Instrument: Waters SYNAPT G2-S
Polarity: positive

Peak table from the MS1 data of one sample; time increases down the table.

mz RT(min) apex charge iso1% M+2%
309.142 5.56 8.2e2 - - -
182.058 5.56 4.8e2 - - -
208.000 5.56 4.6e2 - - -
116.992 5.56 4.4e2 - - -
192.024 5.58 1.8e3 - - -
287.160 5.58 9.5e2 - - -
162.014 5.58 8.6e2 - - -
263.137 5.58 8.3e2 - - -
235.009 5.58 7.8e2 - - -
369.102 5.58 6.9e2 - - -
114.055 5.58 6.1e2 - - -
258.132 5.58 5.7e2 - - -
459.474 5.58 4.8e2 - - -
325.139 5.60 1.8e3 - - -
347.124 5.60 1.4e3 - - -
233.062 5.60 1.1e3 - - -
220.069 5.60 1.1e3 - - -
209.117 5.60 1.0e3 - - -
242.091 5.60 7.9e2 - - -
166.084 5.60 6.0e2 - - -
258.025 5.60 5.3e2 - - -
387.162 5.60 4.9e2 - - -
208.106 5.60 4.8e2 - - -
206.045 5.60 4.7e2 - - -
243.134 5.60 4.7e2 - - -
265.115 5.60 4.5e2 - - -
226.116 5.62 2.2e3 - - -
271.140 5.62 9.5e2 - - -
779.146 5.62 8.7e2 1 54 67
276.144 5.62 5.4e2 - - -
779.154 5.63 6.0e2 - - -
158.129 5.63 5.8e2 - - -
190.045 5.63 5.1e2 - - -
245.149 5.63 5.1e2 - - -
267.142 5.63 4.9e2 - - -
266.176 5.63 4.9e2 - - -
138.053 5.63 4.6e2 - - -
167.118 5.65 5.5e2 - - -
255.134 5.68 1.7e3 1 17 -
227.127 5.68 1.1e3 - - -
337.089 5.68 1.1e3 - - -
176.128 5.68 9.0e2 - - -
191.106 5.68 7.8e2 - - -
614.208 5.68 7.7e2 1 36 -
139.123 5.68 6.1e2 - - -
413.124 5.68 5.6e2 - - -
297.151 5.68 5.5e2 - - -
449.117 5.68 4.4e2 - - -
293.063 5.70 1.9e3 1 10 10
255.065 5.70 1.2e3 - - -
236.149 5.70 9.0e2 - - -
160.097 5.70 7.1e2 - - -
227.102 5.70 6.6e2 - - -
242.102 5.70 5.4e2 - - -
111.055 5.71 1.7e3 - - -
431.096 5.71 1.3e3 1 31 -
238.073 5.71 9.1e2 - - -
671.078 5.73 2.1e3 1 22 -
687.052 5.73 2.1e3 - - -
649.097 5.73 1.2e3 - - -
256.069 5.73 1.1e3 - - -
199.021 5.73 9.1e2 - - -
200.103 5.73 7.8e2 - - -
221.003 5.73 6.3e2 - - -
192.068 5.73 5.2e2 - - -
481.176 5.73 4.8e2 - - -
109.029 5.73 4.6e2 - - -
197.053 5.73 4.5e2 - - -
171.003 5.73 4.4e2 - - -
186.087 5.75 2.2e3 - - -
262.038 5.75 1.5e3 - - -
216.032 5.75 1.4e3 - - -
136.075 5.75 9.2e2 - - -
349.117 5.75 6.9e2 1 36 -
703.026 5.75 5.2e2 - - -
242.115 5.75 4.8e2 - - -
201.073 5.76 1.1e3 - - -
333.142 5.76 8.5e2 - - -
294.180 5.76 7.8e2 1 22 -
360.068 5.76 7.1e2 - - -
323.111 5.76 6.2e2 - - -
231.170 5.76 5.7e2 - - -
376.042 5.76 5.5e2 - - -
184.107 5.76 4.8e2 - - -
184.036 5.76 4.7e2 - - -
240.095 5.78 2.2e3 - - -
144.102 5.78 1.8e3 - - -
307.137 5.78 1.1e3 1 21 -
146.117 5.78 8.6e2 - - -
229.119 5.78 6.8e2 - - -
140.071 5.78 6.7e2 - - -
183.073 5.78 6.4e2 - - -
327.010 5.78 5.4e2 - - -
230.113 5.78 5.4e2 - - -
333.019 5.78 5.3e2 - - -
130.086 5.78 5.0e2 - - -
132.102 5.80 1.5e3 - - -
221.128 5.80 1.2e3 - - -
373.273 5.80 1.1e3 - - -
593.328 5.80 7.7e2 - - -
348.992 5.80 6.1e2 - - -
203.019 5.80 5.1e2 - - -
705.379 5.82 1.5e3 1 53 -
254.111 5.82 1.4e3 1 17 -
146.081 5.82 1.1e3 - - -
163.060 5.82 7.4e2 - - -
114.091 5.82 5.4e2 - - -
834.240 5.82 5.0e2 - - -
186.106 5.83 7.4e2 - - -
128.071 5.83 6.0e2 - - -
269.111 5.85 1.1e3 - - -
100.075 5.85 9.7e2 - - -
280.166 5.85 7.4e2 - - -
125.071 5.85 6.6e2 - - -
317.120 5.85 5.9e2 - - -
262.127 5.85 5.5e2 - - -
230.096 5.85 5.4e2 - - -
169.098 5.85 4.8e2 - - -
158.081 5.85 4.4e2 - - -
252.065 5.87 2.4e3 - - -
279.170 5.87 1.1e3 - - -
832.238 5.87 7.4e2 - - -
161.111 5.87 6.5e2 - - -
116.070 5.87 5.9e2 - - -
187.108 5.87 5.8e2 - - -
195.112 5.87 5.3e2 - - -
282.154 5.87 4.8e2 - - -
121.039 5.87 4.5e2 - - -
309.095 5.88 2.2e3 - - -
249.024 5.88 1.1e3 - - -
253.129 5.88 1.1e3 - - -
227.043 5.88 9.2e2 - - -
194.042 5.88 8.9e2 - - -
264.998 5.88 8.4e2 - - -
686.194 5.88 5.7e2 - - -
227.139 5.88 5.6e2 - - -
172.060 5.88 5.4e2 - - -
261.123 5.90 2.0e3 - - -
233.051 5.90 1.6e3 - - -
229.129 5.90 1.4e3 - - -
166.097 5.90 1.1e3 - - -
290.123 5.90 7.0e2 - - -
834.235 5.90 5.9e2 - - -
381.017 5.90 5.8e2 - - -
199.069 5.90 5.0e2 - - -
459.137 5.90 4.7e2 - - -
255.145 5.90 4.4e2 - - -
152.082 5.92 2.3e3 - - -
156.076 5.92 1.8e3 - - -
180.076 5.92 1.1e3 - - -
220.069 5.92 9.8e2 - - -
195.114 5.92 5.0e2 - - -
181.037 5.95 1.0e3 - - -
187.045 5.95 7.9e2 - - -
307.100 5.95 6.8e2 - - -
270.064 5.95 6.6e2 - - -
437.153 5.95 4.6e2 - - -
222.043 5.96 1.1e3 - - -
343.063 5.96 9.3e2 - - -
610.181 5.96 6.2e2 - - -
252.160 5.96 4.9e2 - - -
282.181 5.98 7.4e2 - - -
204.032 5.98 7.3e2 - - -
104.070 5.98 5.9e2 - - -
134.096 5.98 5.2e2 - - -
239.139 6.00 1.1e3 1 22 -
196.097 6.00 6.9e2 - - -
833.240 6.00 6.8e2 - - -
267.132 6.00 4.6e2 - - -
283.140 6.02 1.7e3 1 15 -
153.040 6.02 1.5e3 - - -
200.102 6.02 1.1e3 - - -
127.050 6.02 9.5e2 - - -
334.175 6.02 6.9e2 - - -
326.087 6.02 6.8e2 - - -
185.091 6.02 6.7e2 - - -
305.111 6.02 6.7e2 - - -
136.014 6.02 5.2e2 - - -
238.074 6.03 1.4e3 - - -
684.201 6.03 1.3e3 - - -
413.122 6.03 1.1e3 - - -
685.201 6.03 1.0e3 - - -
209.128 6.03 9.1e2 - - -
362.369 6.03 6.8e2 - - -
173.092 6.03 6.3e2 - - -
192.068 6.03 5.8e2 - - -
120.011 6.03 5.5e2 - - -
303.111 6.03 5.2e2 - - -
307.063 6.03 4.9e2 - - -
224.091 6.03 4.6e2 - - -
242.113 6.03 4.4e2 - - -
223.107 6.05 2.4e3 1 16 -
190.118 6.05 2.0e3 1 12 11
758.221 6.05 1.4e3 1 65 52
376.041 6.05 1.0e3 - - -
360.069 6.05 8.5e2 - - -
686.201 6.05 8.3e2 - - -
184.037 6.05 6.8e2 - - -
323.110 6.05 6.3e2 - - -
307.136 6.05 5.7e2 - - -
